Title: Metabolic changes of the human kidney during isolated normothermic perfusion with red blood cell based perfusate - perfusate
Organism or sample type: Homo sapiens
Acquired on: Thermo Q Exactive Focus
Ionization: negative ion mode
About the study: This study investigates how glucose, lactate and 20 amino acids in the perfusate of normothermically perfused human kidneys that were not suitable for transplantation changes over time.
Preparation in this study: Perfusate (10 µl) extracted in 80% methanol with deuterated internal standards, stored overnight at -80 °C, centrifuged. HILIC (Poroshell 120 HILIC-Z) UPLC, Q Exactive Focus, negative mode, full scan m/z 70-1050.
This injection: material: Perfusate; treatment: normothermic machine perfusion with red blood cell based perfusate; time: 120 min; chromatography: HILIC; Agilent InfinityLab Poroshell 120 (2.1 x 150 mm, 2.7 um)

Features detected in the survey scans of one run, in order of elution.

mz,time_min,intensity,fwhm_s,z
84.009,13.63,5.6e4,3,-
125.900,13.63,4.1e4,6,-
76.970,13.64,5.7e4,12,-
174.894,13.65,2.4e5,9,-
154.966,13.65,3.5e4,34,-
125.900,13.66,3.9e4,5,-
96.977,13.66,7.2e4,10,-
445.034,13.66,4.1e4,21,-
78.958,13.67,2.7e5,11,-
84.009,13.67,5.0e4,9,-
115.007,13.69,2.6e5,48,-
80.012,13.70,4.8e4,35,-
174.907,13.71,4.3e4,8,-
78.958,13.72,2.5e5,6,-
638.005,13.73,7.7e4,168,-
125.900,13.74,3.6e4,7,-
156.895,13.75,3.3e4,4,-
76.979,13.77,3.1e4,9,-
85.029,13.78,5.1e4,38,-
78.958,13.79,2.3e5,5,-
96.977,13.79,5.5e4,3,-
119.000,13.81,5.2e4,28,-
174.895,13.81,2.5e5,8,-
172.088,13.81,3.4e4,23,-
78.958,13.82,2.7e5,6,-
96.977,13.83,6.3e4,3,-
196.914,13.83,5.4e4,54,-
113.024,13.83,3.1e4,10,-
76.970,13.87,5.7e4,3,-
174.907,13.87,5.3e4,4,-
78.958,13.87,2.3e5,6,-
156.895,13.88,3.2e4,5,-
207.139,13.89,3.0e4,23,-
96.977,13.90,7.4e4,8,-
175.016,13.91,1.5e5,5,-
76.970,13.91,5.5e4,7,-
125.900,13.91,4.4e4,15,-
141.061,13.92,3.8e4,25,-
210.088,13.93,3.1e4,34,-
185.154,13.95,3.2e4,197,-
111.000,13.96,6.5e4,88,-
158.127,13.96,3.0e4,45,-
175.016,13.97,2.1e5,5,-
187.098,13.98,3.2e4,28,-
78.958,13.98,1.8e5,1,-
175.018,13.99,2.4e5,11,-
78.958,14.00,2.4e5,11,-
96.977,14.00,7.7e4,2,-
191.055,14.00,3.0e4,23,-
76.970,14.03,6.2e4,2,-
76.970,14.07,5.1e4,2,-
156.894,14.08,3.6e4,10,-
175.020,14.08,1.9e5,4,-
76.970,14.08,5.2e4,1,-
174.908,14.08,5.0e4,11,-
76.979,14.09,3.4e4,29,-
96.977,14.11,7.4e4,7,-
175.018,14.12,2.2e5,7,-
76.970,14.12,5.2e4,2,-
78.958,14.14,2.5e5,9,-
118.999,14.14,4.5e4,4,-
125.900,14.15,3.8e4,10,-
140.973,14.16,3.0e4,11,-
111.020,14.17,4.4e4,106,-
175.006,14.17,4.8e4,15,-
141.061,14.17,3.0e4,5,-
78.958,14.20,2.6e5,5,-
174.895,14.20,2.3e5,4,-
119.001,14.20,4.9e4,4,-
156.893,14.20,3.4e4,17,-
174.893,14.22,2.0e5,1,-
119.070,14.23,4.9e4,8,-
96.977,14.24,6.3e4,3,-
78.958,14.24,2.2e5,3,-
111.009,14.24,6.4e4,56,-
175.019,14.25,2.2e5,5,-
174.893,14.25,1.7e5,4,-
125.900,14.25,3.2e4,3,-
159.077,14.25,3.0e4,3,-
78.958,14.27,2.4e5,4,-
76.970,14.27,6.1e4,8,-
85.029,14.27,5.1e4,42,-
96.977,14.28,6.2e4,2,-
125.900,14.28,3.5e4,3,-
175.017,14.29,2.2e5,3,-
174.899,14.29,6.5e4,32,-
140.986,14.29,6.1e4,49,-
98.967,14.29,4.6e4,19,-
201.123,14.29,3.0e4,20,-
125.900,14.31,4.1e4,4,-
174.894,14.32,2.2e5,2,-
175.020,14.33,1.3e5,3,-
118.999,14.33,5.0e4,6,-
174.895,14.35,2.1e5,5,-
96.977,14.35,6.7e4,4,-
119.000,14.35,5.0e4,1,-
125.900,14.36,3.7e4,6,-
78.958,14.37,2.2e5,10,-
174.893,14.37,1.8e5,2,-
96.977,14.37,6.8e4,1,-
156.894,14.40,3.2e4,4,-
174.893,14.41,1.5e5,2,-
175.018,14.42,2.1e5,4,-
119.069,14.42,5.2e4,7,-
78.958,14.44,2.0e5,11,-
76.970,14.44,5.2e4,9,-
96.977,14.45,7.7e4,20,-
119.000,14.46,5.1e4,5,-
174.894,14.47,2.2e5,5,-
174.906,14.47,3.4e4,4,-
149.108,14.48,3.0e4,4,-
115.007,14.48,2.5e5,39,-
76.970,14.48,5.6e4,10,-
175.020,14.53,1.6e5,2,-
119.001,14.53,4.9e4,2,-
119.071,14.53,4.0e4,2,-
125.900,14.54,3.8e4,14,-
78.958,14.55,2.3e5,8,-
124.040,14.56,6.6e4,34,-
199.957,14.56,3.4e4,86,-
144.975,14.57,7.8e4,50,-
175.020,14.57,1.8e5,5,-
174.895,14.59,2.1e5,3,-
174.899,14.63,5.9e4,8,-
76.970,14.63,5.7e4,3,-
175.006,14.64,3.9e4,11,-
78.958,14.65,1.9e5,2,-
119.069,14.65,5.4e4,5,-
175.018,14.66,2.0e5,2,-
125.900,14.67,3.4e4,1,-
125.900,14.72,3.2e4,3,-
98.967,14.72,4.2e4,23,-
78.958,14.73,2.2e5,9,-
174.893,14.73,1.7e5,5,-
583.974,14.73,5.3e4,176,-
118.999,14.73,4.6e4,11,-
175.019,14.74,2.1e5,3,-
272.888,14.74,1.4e5,293,-
119.070,14.74,5.5e4,13,-
96.977,14.75,7.2e4,5,-
85.029,14.78,5.3e4,203,-
131.071,14.81,6.0e4,126,-
76.970,14.81,5.1e4,5,-
174.899,14.81,4.9e4,8,-
175.017,14.82,2.0e5,4,-
174.893,14.82,1.6e5,5,-
174.895,14.85,2.0e5,12,-
125.900,14.86,4.1e4,8,-
78.958,14.87,1.8e5,6,-
96.977,14.87,8.1e4,18,-
76.970,14.87,5.9e4,4,-
96.960,14.88,3.5e4,41,-
78.958,14.90,1.9e5,5,-
119.070,14.91,5.0e4,8,-
76.970,14.91,5.8e4,1,-
125.900,14.92,3.3e4,4,-
175.017,14.94,2.0e5,4,-
92.034,14.94,2.5e5,186,-
125.900,14.95,3.2e4,2,-
125.900,14.97,3.4e4,7,-
174.892,14.99,1.3e5,3,-
174.908,15.00,4.0e4,1,-
78.958,15.00,2.0e5,5,-
76.970,15.02,5.6e4,12,-
175.018,15.04,2.0e5,7,-
196.903,15.04,3.3e4,5,-
92.034,15.06,2.6e5,10,-
78.958,15.07,1.8e5,10,-
123.022,15.07,8.4e4,372,-
174.892,15.09,1.5e5,4,-
175.005,15.11,4.0e4,14,-
156.895,15.11,3.0e4,42,-
174.907,15.15,3.7e4,10,-
140.986,15.15,6.8e4,65,-
175.017,15.16,1.9e5,6,-
174.908,15.16,3.6e4,5,-
96.977,15.17,7.7e4,6,-
78.958,15.18,1.9e5,10,-
175.020,15.18,1.7e5,2,-
196.903,15.18,3.3e4,7,-
76.970,15.19,6.7e4,7,-
96.977,15.22,8.2e4,2,-
78.958,15.23,1.8e5,7,-
125.900,15.23,3.3e4,13,-
175.019,15.24,1.9e5,4,-
78.958,15.25,1.9e5,7,-
76.970,15.25,5.5e4,3,-
96.977,15.26,8.6e4,19,-
358.906,15.31,5.0e4,249,-
174.893,15.31,1.6e5,3,-
125.900,15.33,3.1e4,2,-
174.899,15.36,4.9e4,11,-
115.007,15.40,2.3e5,26,-
125.900,15.40,3.3e4,15,-
78.958,15.40,1.8e5,12,-
76.970,15.40,6.3e4,10,-
221.066,15.43,4.0e4,62,-
174.893,15.45,1.6e5,4,-
144.111,15.48,3.4e4,3,-
78.958,15.49,1.9e5,20,-
